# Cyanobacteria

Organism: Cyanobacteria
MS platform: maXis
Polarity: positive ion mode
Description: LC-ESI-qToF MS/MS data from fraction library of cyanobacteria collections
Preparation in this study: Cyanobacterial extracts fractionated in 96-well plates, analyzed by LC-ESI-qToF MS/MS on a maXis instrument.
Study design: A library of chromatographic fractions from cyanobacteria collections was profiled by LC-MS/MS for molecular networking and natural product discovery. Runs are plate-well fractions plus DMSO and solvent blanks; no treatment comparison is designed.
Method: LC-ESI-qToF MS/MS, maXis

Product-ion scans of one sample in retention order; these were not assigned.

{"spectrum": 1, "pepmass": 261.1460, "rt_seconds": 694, "m_z": [130.0890, 259.0195, 259.1133, 259.1453, 259.2723], "int": [34, 40, 100, 37, 35]}

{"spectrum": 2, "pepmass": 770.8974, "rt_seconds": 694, "m_z": [158.9612, 159.9669, 160.9602, 170.9743, 226.9496, 227.9509, 229.0973, 244.9988, 261.0703, 265.9636, 294.9329, 362.9223, 370.3354, 382.9696, 430.9067, 437.1933, 498.9022, 566.8843, 602.5358, 608.8889, 628.6021, 634.8745, 635.8785, 766.5389, 767.4448, 767.5372, 768.5005, 768.8238], "int": [12, 7, 9, 7, 100, 17, 7, 6, 8, 10, 9, 13, 7, 8, 27, 6, 28, 15, 7, 8, 8, 9, 9, 7, 12, 12, 9, 7]}

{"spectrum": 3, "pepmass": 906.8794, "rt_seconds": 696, "m_z": [83.0366, 158.9611, 226.9494, 227.9548, 228.9498, 313.1096, 362.9238, 430.9147, 462.1963, 489.4177, 489.4970, 494.5656, 498.9024, 522.2355, 538.2620, 538.3101, 563.3133, 566.8910, 572.4861, 575.2515, 577.2590, 581.2723, 634.8724, 702.8674, 770.8516, 771.0361, 903.5622, 904.5611], "int": [11, 14, 100, 17, 9, 10, 23, 27, 10, 12, 10, 9, 8, 11, 13, 8, 8, 23, 8, 9, 8, 12, 10, 15, 15, 8, 15, 12]}

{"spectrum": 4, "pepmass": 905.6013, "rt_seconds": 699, "m_z": [90.9708, 226.9480, 362.9265, 430.9097, 498.9003, 519.2294, 520.2486, 521.2022, 522.2240, 523.2264, 548.2419, 565.2357, 566.2383, 566.6704, 566.8819, 577.2324, 595.2421, 607.2811, 608.2540, 609.2625, 625.2490, 634.8701, 637.2600, 718.5983, 770.8449, 838.8577, 901.5284, 903.5587], "int": [14, 100, 16, 18, 14, 14, 11, 16, 37, 17, 13, 13, 12, 10, 19, 11, 12, 14, 16, 12, 10, 38, 17, 11, 14, 18, 10, 36]}

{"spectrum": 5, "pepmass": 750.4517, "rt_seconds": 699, "m_z": [110.9381, 134.9994, 217.1532, 226.9479, 242.9287, 243.9504, 430.9132, 447.8944, 540.7731, 631.4162, 635.6986, 662.8033, 683.4105, 683.4460, 693.3453, 694.3531, 695.3466, 709.3751, 710.3817, 711.3770, 712.3830, 713.3749, 746.4260, 746.8405, 747.5344, 747.8419, 748.5819, 748.8397], "int": [4, 4, 4, 6, 7, 4, 7, 4, 4, 6, 4, 4, 5, 6, 8, 5, 8, 100, 39, 41, 21, 9, 4, 8, 4, 6, 4, 7]}

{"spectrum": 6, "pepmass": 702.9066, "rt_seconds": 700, "m_z": [147.1137, 158.9627, 222.0671, 226.9502, 265.9613, 294.9357, 362.1471, 362.9241, 382.7873, 430.9127, 431.9204, 432.9211, 473.9669, 498.8950, 566.8834, 634.8708, 641.5989, 657.4141, 661.4348, 669.9426, 698.5093, 698.9843, 699.4918, 699.5597, 699.9868, 700.4931, 700.5432, 701.3929], "int": [5, 16, 4, 52, 7, 9, 6, 34, 5, 100, 10, 5, 5, 15, 20, 6, 4, 5, 5, 6, 5, 12, 30, 7, 18, 10, 7, 14]}

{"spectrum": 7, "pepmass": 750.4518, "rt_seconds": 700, "m_z": [158.9660, 226.9465, 238.9006, 265.9590, 269.0939, 294.9398, 357.1685, 388.2191, 430.9162, 445.2963, 464.1005, 474.9286, 498.8961, 548.7494, 683.4218, 693.3453, 694.3440, 696.3510, 708.9426, 709.3773, 710.2415, 710.3821, 711.3802, 712.3835, 713.3791, 718.0334, 746.8408, 747.8535], "int": [9, 8, 4, 4, 4, 4, 5, 4, 6, 4, 4, 4, 4, 3, 3, 8, 5, 4, 5, 100, 3, 60, 59, 26, 14, 5, 9, 11]}

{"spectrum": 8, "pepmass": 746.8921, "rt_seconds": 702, "m_z": [79.8712, 107.9645, 134.9968, 158.9624, 309.2389, 328.2758, 336.9253, 362.9252, 455.3340, 494.5676, 507.3335, 538.9358, 607.5480, 608.8733, 609.8215, 631.5088, 655.3196, 683.4247, 693.3434, 694.3434, 706.8751, 707.3799, 707.9708, 708.9509, 709.3755, 710.3781, 711.3718, 725.4977], "int": [2, 2, 2, 4, 2, 2, 2, 2, 2, 3, 2, 2, 2, 3, 4, 2, 2, 4, 5, 3, 2, 2, 2, 2, 100, 32, 20, 2]}

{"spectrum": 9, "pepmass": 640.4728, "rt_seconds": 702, "m_z": [115.0569, 226.9515, 227.9506, 300.9064, 302.9572, 311.2998, 327.0509, 329.2466, 338.2125, 340.1626, 364.9351, 430.9355, 437.1885, 465.5193, 490.2122, 506.8584, 507.1338, 508.8678, 518.6934, 520.5869, 522.6118, 569.3300, 573.9744, 606.8859, 611.4100, 624.8743, 636.6960, 638.7043], "int": [53, 49, 67, 48, 49, 60, 59, 48, 60, 53, 52, 48, 100, 48, 60, 58, 51, 51, 53, 52, 66, 77, 48, 70, 56, 59, 53, 78]}

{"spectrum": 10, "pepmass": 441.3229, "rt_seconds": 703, "m_z": [171.0129, 191.1730, 199.0682, 219.9505, 226.9458, 250.2692, 273.1465, 275.1108, 303.9345, 315.1816, 362.9526, 371.0203, 371.1604, 375.9706, 376.2253, 399.2458, 406.2203, 407.7065, 414.2996, 427.9777, 438.2352, 438.3581, 438.4998, 439.0751, 439.1335, 439.2388, 439.3326, 439.5027], "int": [8, 9, 7, 9, 16, 9, 7, 7, 9, 8, 10, 7, 14, 7, 7, 10, 7, 8, 11, 8, 20, 7, 87, 8, 8, 14, 10, 100]}

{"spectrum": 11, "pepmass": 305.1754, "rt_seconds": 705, "m_z": [158.9546, 204.1015, 227.1825, 235.1284, 257.9030, 300.7758, 303.1172, 303.1504, 303.1830], "int": [45, 61, 69, 57, 59, 49, 51, 54, 100]}

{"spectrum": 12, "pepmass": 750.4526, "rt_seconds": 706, "m_z": [693.3473, 694.3560, 695.3475, 696.3456, 709.3807, 710.3837, 711.3807, 712.3807, 713.3843], "int": [6, 3, 4, 2, 100, 47, 54, 19, 5]}

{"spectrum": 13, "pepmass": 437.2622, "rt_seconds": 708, "m_z": [175.1489, 185.8869, 203.8810, 226.9588, 255.8788, 301.1643, 303.1328, 304.8957, 315.1598, 320.8687, 357.1363, 371.1631, 391.2227, 434.2900, 434.7110, 435.1967, 435.2527, 435.3599], "int": [60, 66, 52, 74, 51, 48, 52, 58, 52, 53, 58, 62, 75, 100, 60, 53, 47, 58]}

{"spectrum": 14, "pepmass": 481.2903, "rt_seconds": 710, "m_z": [175.9527, 209.0433, 226.9445, 295.1871, 343.1295, 348.0244, 362.9214, 407.2071, 414.9305, 434.2910, 437.9653, 440.1464, 441.2928, 442.2951, 445.7804, 463.9214, 478.2386, 478.3195, 479.2602], "int": [48, 58, 92, 56, 44, 65, 33, 47, 53, 53, 47, 57, 100, 44, 53, 46, 57, 51, 49]}

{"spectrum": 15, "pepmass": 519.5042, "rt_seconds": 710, "m_z": [158.9572, 182.8946, 185.8918, 209.0452, 226.9460, 227.9489, 243.9449, 265.9564, 269.2578, 270.3187, 271.3127, 285.2966, 306.8860, 307.0744, 315.1343, 330.8542, 385.1744, 437.2450, 445.7594, 455.3194, 461.4726, 475.4075, 488.7926, 512.4462, 516.4255, 517.2339, 517.3745, 517.4214], "int": [45, 40, 44, 32, 49, 38, 42, 33, 35, 84, 33, 40, 36, 38, 38, 36, 39, 36, 39, 39, 51, 42, 36, 50, 34, 45, 100, 35]}

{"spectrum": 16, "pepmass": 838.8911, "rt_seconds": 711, "m_z": [133.9677, 158.9637, 174.0828, 196.0421, 226.9493, 228.9559, 257.8615, 362.9261, 364.9359, 430.9095, 469.9199, 498.8987, 498.9596, 537.9129, 566.8878, 567.8942, 605.8945, 634.8702, 635.8747, 702.8596, 703.8658, 704.8736, 770.8468, 771.4769, 772.4911, 801.2613, 836.5183, 836.6591], "int": [7, 14, 7, 7, 100, 11, 6, 28, 7, 58, 12, 36, 7, 8, 56, 7, 7, 47, 10, 84, 11, 8, 20, 11, 9, 7, 9, 9]}

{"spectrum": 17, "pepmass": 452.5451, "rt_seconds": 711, "m_z": [226.9486, 261.0127, 265.0475, 285.1378, 317.9236, 367.1407, 413.2727, 450.1980, 450.2783], "int": [57, 72, 51, 61, 59, 61, 58, 61, 100]}

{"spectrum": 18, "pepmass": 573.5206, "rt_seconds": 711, "m_z": [175.9469, 221.9779, 226.9426, 282.8771, 296.2951, 335.2951, 352.1158, 396.2875, 419.2744, 437.2353, 437.4060, 438.8641, 441.3024, 445.1993, 458.2105, 484.1949, 492.0130, 499.2219, 504.9302, 507.1554, 507.2092, 536.2467, 538.8123, 570.7236, 571.2991, 571.3463, 571.4787, 571.5144], "int": [49, 54, 100, 55, 62, 58, 59, 46, 54, 57, 46, 58, 54, 50, 71, 62, 47, 64, 59, 57, 55, 51, 49, 72, 62, 57, 58, 70]}

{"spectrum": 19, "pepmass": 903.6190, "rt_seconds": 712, "m_z": [226.9502, 320.8626, 362.9276, 430.9145, 503.2436, 521.2527, 523.2488, 531.2731, 537.2482, 538.2567, 565.2457, 566.2391, 581.2706, 605.9138, 607.2581, 608.2581, 625.2640, 626.2677, 626.3810, 634.8681, 666.2992, 702.8568, 770.8643, 799.5487, 816.5756, 885.5641, 887.5427, 901.7263], "int": [100, 11, 14, 15, 16, 14, 10, 13, 15, 72, 43, 36, 11, 9, 32, 11, 68, 26, 9, 14, 9, 14, 10, 10, 11, 14, 11, 10]}

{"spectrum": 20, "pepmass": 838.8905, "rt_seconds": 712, "m_z": [122.0918, 148.9544, 158.9630, 161.1073, 226.9498, 265.9582, 275.1024, 294.9454, 356.9624, 363.9150, 430.9128, 498.9034, 500.2200, 527.7420, 543.8892, 566.8834, 567.8893, 634.8727, 702.8544, 704.8563, 709.1508, 770.8524, 771.5444, 775.5244, 788.0845, 799.3268, 835.5842, 837.2075], "int": [6, 6, 21, 6, 100, 6, 6, 6, 9, 6, 23, 15, 8, 6, 6, 35, 8, 30, 18, 7, 6, 10, 6, 7, 6, 6, 7, 6]}

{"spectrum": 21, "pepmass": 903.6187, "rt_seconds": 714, "m_z": [158.9623, 226.9487, 294.9348, 362.9250, 430.9120, 489.2063, 492.2538, 495.2514, 503.2416, 504.2439, 521.2591, 537.2436, 538.2574, 547.2262, 565.2445, 566.2455, 566.8842, 577.2457, 581.2770, 582.2803, 607.2560, 625.2634, 626.2751, 634.8787, 838.8330, 885.5596, 900.7231, 901.7263], "int": [33, 100, 15, 26, 23, 20, 15, 21, 15, 20, 24, 26, 65, 16, 52, 17, 17, 16, 39, 15, 21, 70, 31, 16, 22, 23, 15, 16]}

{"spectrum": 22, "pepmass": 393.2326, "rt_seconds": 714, "m_z": [142.1285, 145.0237, 179.1111, 190.9817, 223.0088, 226.9504, 266.1966, 284.2953, 298.3174, 305.1209, 350.3750, 390.1871, 390.2657, 391.2740], "int": [87, 83, 58, 73, 67, 100, 60, 50, 60, 77, 82, 67, 63, 67]}

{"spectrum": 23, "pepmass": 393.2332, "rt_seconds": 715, "m_z": [142.0741, 158.9609, 187.0689, 226.9489, 280.1333, 284.2849, 331.1872, 391.1953, 391.3205], "int": [38, 87, 43, 100, 35, 44, 35, 28, 35]}

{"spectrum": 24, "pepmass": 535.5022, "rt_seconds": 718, "m_z": [129.9826, 158.9624, 187.1064, 197.9782, 226.9497, 229.9559, 265.9589, 282.3101, 330.9291, 362.9261, 363.7927, 401.9286, 405.2766, 430.9094, 453.7890, 455.3567, 463.2605, 469.3203, 478.5374, 491.4141, 512.3820, 532.2416, 532.4602, 532.5423, 533.3358, 533.3636, 533.3798, 533.8288], "int": [42, 23, 25, 24, 100, 22, 86, 25, 22, 55, 23, 35, 26, 33, 47, 24, 23, 43, 31, 28, 28, 24, 25, 54, 62, 41, 47, 59]}

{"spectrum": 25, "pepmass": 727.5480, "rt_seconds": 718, "m_z": [111.0430, 119.0994, 120.0854, 142.0831, 173.1493, 175.1322, 197.9194, 200.9493, 216.9158, 226.9423, 255.9381, 320.8606, 321.8609, 340.9460, 385.8775, 405.9340, 424.1098, 435.3234, 456.8301, 568.3777, 592.8266, 644.6424, 682.4855, 685.4378, 686.4360, 686.5576, 687.4448, 726.0339], "int": [41, 24, 24, 25, 24, 32, 25, 31, 26, 50, 25, 51, 35, 24, 25, 27, 25, 33, 26, 35, 38, 31, 25, 100, 59, 29, 37, 27]}

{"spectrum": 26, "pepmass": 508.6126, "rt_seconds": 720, "m_z": [175.8654, 178.9911, 183.0910, 220.1555, 226.9500, 242.2440, 256.2728, 263.0622, 264.2709, 270.3134, 275.1813, 284.3222, 296.3025, 358.0157, 371.1519, 372.1628, 372.9647, 381.8109, 410.2445, 439.1776, 440.1584, 441.2585, 441.2882, 464.5084, 466.4947, 505.2845, 505.5191, 506.5387], "int": [65, 72, 60, 70, 60, 58, 78, 70, 77, 60, 72, 60, 80, 75, 73, 75, 62, 97, 68, 62, 72, 100, 93, 60, 67, 60, 73, 88]}

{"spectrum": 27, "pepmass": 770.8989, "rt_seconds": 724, "m_z": [156.9809, 158.9644, 197.9785, 202.0062, 226.9501, 227.9585, 260.1363, 265.9623, 275.1914, 354.8971, 362.9266, 430.9128, 443.3086, 448.0186, 469.9277, 473.0597, 491.4537, 495.5553, 498.9001, 557.7996, 566.8857, 634.8842, 635.8730, 637.8799, 702.8552, 703.8550, 767.4974, 769.0142], "int": [7, 31, 8, 9, 100, 8, 8, 9, 7, 9, 32, 37, 10, 7, 11, 8, 7, 7, 65, 7, 44, 13, 12, 8, 11, 11, 8, 8]}

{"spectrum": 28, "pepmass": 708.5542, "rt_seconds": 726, "m_z": [267.0554, 303.0186, 362.9272, 363.9351, 383.1382, 439.2029, 440.2045, 440.2770, 494.5517, 495.2656, 496.2694, 496.4422, 497.2754, 551.3309, 552.3359, 553.3304, 574.1270, 607.3900, 608.3957, 643.4285, 663.4548, 664.4554, 665.4561, 704.5546, 705.1356, 705.5107, 705.8128, 706.8033], "int": [6, 4, 5, 5, 6, 37, 20, 5, 4, 100, 51, 5, 10, 58, 18, 8, 4, 38, 6, 4, 68, 28, 5, 6, 5, 5, 6, 6]}

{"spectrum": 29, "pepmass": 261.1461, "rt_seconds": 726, "m_z": [134.9724, 197.9764, 205.9438, 214.1470, 234.8462, 259.0800, 259.1087, 259.2742], "int": [55, 44, 43, 40, 54, 51, 100, 44]}

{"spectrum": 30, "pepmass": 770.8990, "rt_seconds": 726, "m_z": [108.0798, 122.0878, 129.9855, 134.8199, 158.9650, 199.9388, 226.9510, 227.9645, 294.9364, 298.0364, 305.1913, 345.1607, 362.9288, 371.1734, 430.9131, 432.9058, 441.2632, 441.7606, 444.2954, 469.9293, 494.5710, 498.9006, 566.8887, 620.4445, 634.8809, 702.8849, 703.8558, 728.3885], "int": [27, 10, 15, 10, 36, 8, 100, 9, 17, 9, 8, 9, 46, 8, 43, 8, 9, 8, 8, 8, 8, 29, 35, 10, 39, 9, 8, 12]}

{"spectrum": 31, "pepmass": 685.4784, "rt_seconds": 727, "m_z": [683.4345], "int": [100]}

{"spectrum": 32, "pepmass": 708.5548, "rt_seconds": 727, "m_z": [226.9458, 371.1561, 383.1391, 439.2041, 440.2034, 441.2137, 495.2664, 496.2698, 497.2686, 551.3289, 552.3314, 553.3305, 607.3922, 608.3969, 609.3902, 609.4316, 663.4543, 664.4557, 665.4607], "int": [3, 3, 7, 22, 7, 3, 100, 34, 6, 51, 24, 3, 14, 7, 2, 3, 77, 38, 7]}

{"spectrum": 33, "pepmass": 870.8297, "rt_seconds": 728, "m_z": [158.9664, 167.0295, 205.1617, 209.1319, 226.9504, 227.8381, 227.9492, 252.8725, 265.9633, 294.9428, 325.3566, 362.9311, 379.9127, 390.1995, 422.8827, 430.9113, 456.8504, 457.3014, 469.0850, 475.2695, 498.8968, 523.3901, 547.3677, 566.8944, 605.9121, 607.2286, 634.8701, 799.5983], "int": [24, 11, 11, 11, 100, 9, 11, 11, 10, 9, 10, 16, 10, 10, 8, 25, 9, 9, 10, 9, 13, 9, 9, 12, 9, 9, 12, 8]}

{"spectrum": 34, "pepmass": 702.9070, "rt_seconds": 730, "m_z": [150.0907, 158.9634, 226.9481, 227.9565, 228.9544, 293.1624, 294.9395, 295.0533, 350.2739, 361.6930, 362.9247, 364.9290, 430.9122, 439.2033, 464.3196, 495.2636, 496.2684, 498.8973, 551.3253, 566.8860, 607.3896, 616.8875, 634.8639, 663.4507, 669.4411, 686.4799, 698.9875, 701.4008], "int": [7, 47, 71, 14, 12, 7, 10, 8, 8, 11, 17, 8, 88, 31, 7, 100, 11, 17, 48, 21, 19, 8, 8, 94, 9, 8, 12, 57]}

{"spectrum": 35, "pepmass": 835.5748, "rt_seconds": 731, "m_z": [158.9610, 171.0580, 171.1518, 173.0766, 174.0831, 174.1225, 176.1162, 176.1372, 177.1358, 226.9499, 265.9608, 278.2438, 293.9604, 294.9371, 356.2441, 362.9268, 383.1810, 430.9151, 432.9186, 498.8965, 506.8605, 531.0986, 566.8866, 634.8771, 685.4399, 702.8605, 771.4991, 791.7250], "int": [25, 7, 8, 100, 15, 8, 6, 7, 7, 80, 7, 7, 6, 8, 8, 27, 8, 34, 7, 13, 7, 6, 30, 19, 10, 36, 8, 6]}

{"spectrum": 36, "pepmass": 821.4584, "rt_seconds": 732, "m_z": [161.1039, 209.0391, 226.9496, 227.9545, 228.9532, 243.9494, 260.9520, 337.9357, 362.9170, 362.9734, 399.2175, 430.9071, 435.1617, 437.1527, 457.2744, 498.9047, 536.0723, 634.4805, 650.3504, 683.0475, 685.4308, 686.4368, 687.4306, 771.3497, 817.3025, 817.5035, 818.5657, 818.8110], "int": [12, 7, 17, 7, 6, 6, 8, 7, 6, 6, 6, 6, 6, 6, 7, 7, 6, 7, 6, 6, 100, 44, 6, 6, 6, 6, 6, 7]}

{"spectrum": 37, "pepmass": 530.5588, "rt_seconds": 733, "m_z": [158.9628, 226.8948, 226.9498, 227.9554, 243.9350, 265.9636, 266.0012, 294.9369, 322.9652, 362.9244, 384.4128, 430.9146, 451.7892, 471.8806, 476.9048, 494.2675, 497.3209, 523.6071, 524.5974, 526.3000, 526.9182, 527.2853, 527.4412, 528.2988, 528.5532, 528.7472], "int": [16, 10, 100, 16, 10, 18, 11, 14, 9, 28, 11, 26, 10, 11, 11, 11, 11, 17, 9, 16, 10, 38, 11, 10, 14, 14]}

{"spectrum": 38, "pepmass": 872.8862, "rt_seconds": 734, "m_z": [158.9618, 213.1480, 215.1209, 217.1029, 226.9488, 241.1608, 265.9586, 294.9330, 332.9089, 362.9256, 365.2177, 430.9127, 436.9402, 496.9348, 498.9018, 552.4996, 566.8830, 605.5109, 634.8857, 664.9422, 702.8532, 741.8719, 752.0146, 770.5590, 838.8611, 840.6530, 869.6623, 870.6703], "int": [8, 8, 8, 9, 100, 10, 11, 9, 8, 12, 9, 23, 9, 9, 10, 9, 15, 8, 8, 10, 11, 9, 11, 9, 10, 9, 20, 11]}

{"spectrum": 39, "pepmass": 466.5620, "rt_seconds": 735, "m_z": [127.9371, 129.9896, 158.9595, 174.9350, 192.9946, 206.0458, 212.0050, 215.2514, 226.9486, 227.9504, 260.9843, 261.8854, 265.9639, 285.0040, 305.8094, 353.8741, 362.9197, 397.2727, 419.3161, 421.3196, 431.0656, 463.2797, 463.7812, 464.1809, 464.2882, 464.4227, 464.5192, 464.7861], "int": [15, 12, 11, 12, 11, 13, 14, 12, 47, 11, 11, 12, 54, 12, 11, 11, 13, 12, 12, 11, 13, 100, 42, 20, 34, 11, 17, 11]}

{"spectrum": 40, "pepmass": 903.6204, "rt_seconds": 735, "m_z": [158.9603, 200.9439, 226.9499, 227.9516, 228.9534, 294.9342, 361.2050, 362.9240, 430.9155, 492.2569, 498.8955, 516.2523, 520.2455, 566.2405, 566.8866, 575.2635, 579.2389, 634.8786, 660.2963, 702.8649, 703.8652, 770.8512, 837.7309, 838.8507, 885.5675, 886.5521, 899.7269, 901.7162], "int": [20, 10, 100, 11, 11, 16, 10, 38, 11, 9, 15, 11, 13, 10, 23, 12, 11, 18, 9, 17, 19, 21, 9, 13, 20, 15, 9, 29]}

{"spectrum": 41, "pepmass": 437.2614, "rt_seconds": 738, "m_z": [165.0885, 202.0194, 237.0727, 249.9703, 266.1146, 268.8300, 305.2967, 341.3769, 369.3295, 371.3459, 389.0402, 417.2802, 434.5016], "int": [39, 37, 38, 41, 46, 54, 44, 38, 38, 100, 37, 48, 63]}

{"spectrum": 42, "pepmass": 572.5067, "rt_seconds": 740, "m_z": [159.0341, 201.0485, 227.0643, 231.9599, 266.0834, 305.1190, 405.4416, 424.3611, 437.3691, 439.3698, 462.2008, 466.9594, 492.8976, 504.4515, 508.0483, 509.3908, 510.7711, 530.7869, 531.7928, 532.7841, 542.1157, 542.5886, 543.5396, 554.1310, 568.9008, 569.5923, 570.5891], "int": [25, 31, 70, 24, 17, 22, 26, 25, 48, 23, 27, 22, 22, 23, 23, 27, 25, 100, 27, 55, 30, 28, 24, 25, 24, 86, 63]}

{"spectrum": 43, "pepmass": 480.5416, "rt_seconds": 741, "m_z": [102.1115, 147.1466, 228.2875, 229.2883, 243.9979, 256.3199, 257.3230, 265.7503, 277.0168, 277.0399, 312.0085, 361.0492, 388.6732, 398.2915, 411.2705, 413.3480, 441.4037, 450.8220, 470.0543, 477.3976, 478.6505], "int": [30, 28, 34, 28, 29, 100, 29, 21, 20, 27, 25, 25, 21, 24, 26, 26, 26, 24, 42, 46, 20]}

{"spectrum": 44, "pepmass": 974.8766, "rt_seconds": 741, "m_z": [158.9992, 208.0801, 227.0044, 228.0090, 291.2657, 316.1854, 363.0098, 431.0133, 456.9626, 465.4608, 494.6837, 495.6856, 508.2689, 566.0915, 567.0186, 594.4368, 625.6086, 635.0157, 703.0281, 704.0476, 727.6681, 761.7078, 771.0259, 839.0404, 857.5312, 921.4946, 971.8785, 974.8822], "int": [18, 9, 100, 11, 12, 10, 34, 24, 10, 10, 43, 21, 10, 9, 15, 12, 10, 15, 21, 9, 9, 9, 17, 47, 11, 10, 11, 9]}

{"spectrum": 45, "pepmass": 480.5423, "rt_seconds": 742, "m_z": [102.1175, 109.1252, 159.0011, 184.9331, 190.1312, 227.0042, 228.2848, 229.2842, 243.0336, 256.3214, 266.0260, 277.0266, 303.0550, 359.1943, 385.2351, 385.3289, 402.4774, 411.0887, 415.2683, 439.1823, 441.2455, 441.4054, 442.1867, 442.3542, 444.1184, 446.8829, 477.3826, 478.3813], "int": [25, 22, 40, 20, 22, 26, 27, 22, 23, 100, 21, 24, 23, 23, 23, 22, 22, 21, 25, 20, 21, 26, 25, 22, 19, 28, 22, 31]}

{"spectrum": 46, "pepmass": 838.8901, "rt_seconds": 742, "m_z": [55.0792, 135.0365, 150.0973, 159.0009, 226.8652, 227.0043, 228.0180, 229.0200, 273.1774, 295.0052, 349.9478, 352.9069, 363.0139, 364.0014, 431.0138, 432.0157, 499.0226, 539.3856, 567.0251, 635.0258, 642.5496, 681.0689, 703.0315, 704.0405, 705.0349, 771.0381, 771.6785, 836.8188], "int": [7, 7, 7, 17, 6, 100, 6, 6, 5, 13, 6, 5, 16, 5, 32, 5, 15, 5, 42, 16, 6, 6, 26, 9, 6, 9, 7, 6]}

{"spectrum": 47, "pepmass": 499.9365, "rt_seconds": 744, "m_z": [91.0023, 116.8730, 152.1040, 159.0022, 184.9324, 191.0715, 227.0043, 228.0079, 257.0202, 275.2675, 295.0083, 363.0104, 365.3555, 413.3204, 430.8263, 431.0179, 458.3303, 464.3800, 494.6792, 496.6923, 496.7976, 496.9515, 497.3669, 497.4413, 497.4811, 497.6932, 498.0185, 498.4002], "int": [4, 5, 5, 35, 5, 5, 100, 9, 4, 6, 12, 26, 5, 5, 4, 9, 6, 5, 5, 16, 4, 7, 4, 4, 5, 13, 4, 7]}

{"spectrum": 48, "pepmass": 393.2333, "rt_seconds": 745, "m_z": [146.1189, 149.0202, 158.9624, 178.9943, 226.9443, 269.7548, 269.9542, 367.1994, 385.2184, 391.1969], "int": [51, 46, 100, 40, 92, 81, 63, 63, 45, 44]}

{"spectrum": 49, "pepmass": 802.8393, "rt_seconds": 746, "m_z": [146.1092, 158.9623, 200.9472, 214.1029, 216.9195, 225.0496, 226.7787, 226.9510, 227.9521, 265.9600, 283.2600, 333.0771, 352.8908, 362.9258, 396.2140, 428.3723, 430.9148, 431.9140, 434.9181, 435.8899, 451.8780, 476.8152, 498.9029, 532.9725, 566.8848, 634.8781, 702.8759, 719.8770], "int": [10, 8, 10, 8, 8, 11, 8, 100, 10, 8, 9, 8, 10, 31, 8, 9, 39, 8, 10, 9, 10, 14, 12, 10, 9, 16, 9, 9]}

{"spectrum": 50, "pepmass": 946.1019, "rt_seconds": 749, "m_z": [158.9644, 197.9755, 226.9513, 262.2912, 265.9640, 270.9911, 283.2559, 294.9383, 362.9217, 368.8976, 378.8919, 430.9046, 437.1986, 441.2906, 448.9117, 457.8364, 466.5340, 467.5322, 468.5222, 498.8977, 542.9095, 636.6633, 692.7570, 809.8796, 812.8389, 860.8087, 941.5606, 943.1990], "int": [17, 8, 38, 8, 14, 10, 8, 8, 16, 8, 8, 15, 10, 8, 8, 8, 100, 23, 9, 10, 9, 8, 8, 9, 8, 8, 16, 9]}

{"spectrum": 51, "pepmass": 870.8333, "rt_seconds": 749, "m_z": [178.0974, 226.7811, 226.9501, 227.9498, 230.9210, 265.9695, 357.8838, 362.9294, 387.3727, 388.8510, 430.9115, 437.1570, 489.3069, 498.8945, 528.9216, 541.8388, 551.4900, 566.8897, 567.8800, 634.8656, 651.8792, 702.8222, 702.8574, 750.8476, 801.6852, 867.6013, 867.6811, 868.6824], "int": [9, 8, 100, 8, 9, 9, 8, 24, 10, 10, 30, 8, 8, 10, 8, 8, 8, 27, 9, 14, 8, 8, 13, 10, 8, 8, 8, 12]}

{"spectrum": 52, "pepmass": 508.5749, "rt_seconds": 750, "m_z": [102.0911, 155.0690, 158.9670, 170.9695, 226.9495, 256.2617, 268.3014, 284.2958, 304.9710, 309.8844, 356.3982, 362.9242, 372.1641, 383.2667, 430.0783, 430.9001, 430.9290, 436.2170, 439.1454, 441.2851, 441.7716, 456.8362, 464.9889, 466.4930, 480.5152, 505.8304, 506.3351, 506.5724], "int": [35, 29, 33, 37, 81, 100, 44, 30, 32, 29, 31, 28, 33, 28, 30, 31, 33, 30, 80, 51, 28, 30, 38, 90, 74, 31, 30, 45]}

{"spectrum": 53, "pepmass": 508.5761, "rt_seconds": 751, "m_z": [178.0715, 185.8957, 186.9659, 200.1082, 226.9655, 226.9933, 242.9413, 256.2758, 284.3081, 284.3401, 292.9799, 326.8272, 371.1840, 372.1955, 439.1749, 441.1805, 444.9889, 459.2676, 466.5215, 473.2868, 485.5324, 491.4711, 505.3672, 505.5291, 505.5616, 506.3531, 506.5949, 508.5762], "int": [2, 2, 2, 3, 5, 4, 2, 4, 5, 3, 2, 2, 2, 3, 3, 2, 2, 2, 5, 2, 2, 2, 3, 2, 3, 3, 3, 100]}
